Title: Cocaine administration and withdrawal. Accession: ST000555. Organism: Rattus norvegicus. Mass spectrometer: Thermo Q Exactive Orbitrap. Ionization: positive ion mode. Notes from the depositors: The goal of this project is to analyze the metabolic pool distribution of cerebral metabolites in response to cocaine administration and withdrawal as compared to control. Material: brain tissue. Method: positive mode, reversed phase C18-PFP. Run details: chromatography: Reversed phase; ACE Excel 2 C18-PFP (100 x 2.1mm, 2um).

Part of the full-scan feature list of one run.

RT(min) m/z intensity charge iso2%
5.65 709.3 6.3e4 - -
5.65 888.6 3.3e4 1 -
5.65 679.9 3.2e4 - -
5.66 305.4 1.1e5 - -
5.66 331.2 8.5e4 - -
5.66 347.4 7.2e4 - -
5.66 96.3 7.2e4 - -
5.66 684.0 7.1e4 - -
5.66 648.5 7.0e4 - -
5.66 306.3 5.1e4 - -
5.66 356.2 4.7e4 - -
5.66 500.4 4.4e4 - -
5.66 661.6 3.7e4 - -
5.66 689.4 3.7e4 - -
5.66 614.4 5.9e4 - -
5.66 359.2 5.6e4 - -
5.66 361.2 5.3e4 - -
5.66 367.3 4.7e4 - -
5.66 656.3 4.6e4 - -
5.66 390.3 4.6e4 - -
5.66 663.9 4.3e4 - -
5.66 652.8 4.3e4 - -
5.66 369.3 4.1e4 - -
5.66 371.4 4.1e4 - -
5.66 514.4 3.8e4 - -
5.66 160.3 3.7e4 - -
5.68 615.1 6.9e4 - -
5.68 708.8 4.3e4 - -
5.68 491.8 3.5e4 - -
5.68 256.3 3.2e4 - -
5.69 538.2 1.5e5 1 25
5.69 614.0 1.4e5 1 -
5.69 916.0 9.0e4 1 -
5.69 337.3 7.4e4 - -
5.69 339.3 7.4e4 - -
5.69 616.1 5.0e4 - -
5.69 565.8 4.7e4 - -
5.69 490.7 4.6e4 - -
5.69 476.6 4.5e4 - -
5.69 389.1 4.4e4 - -
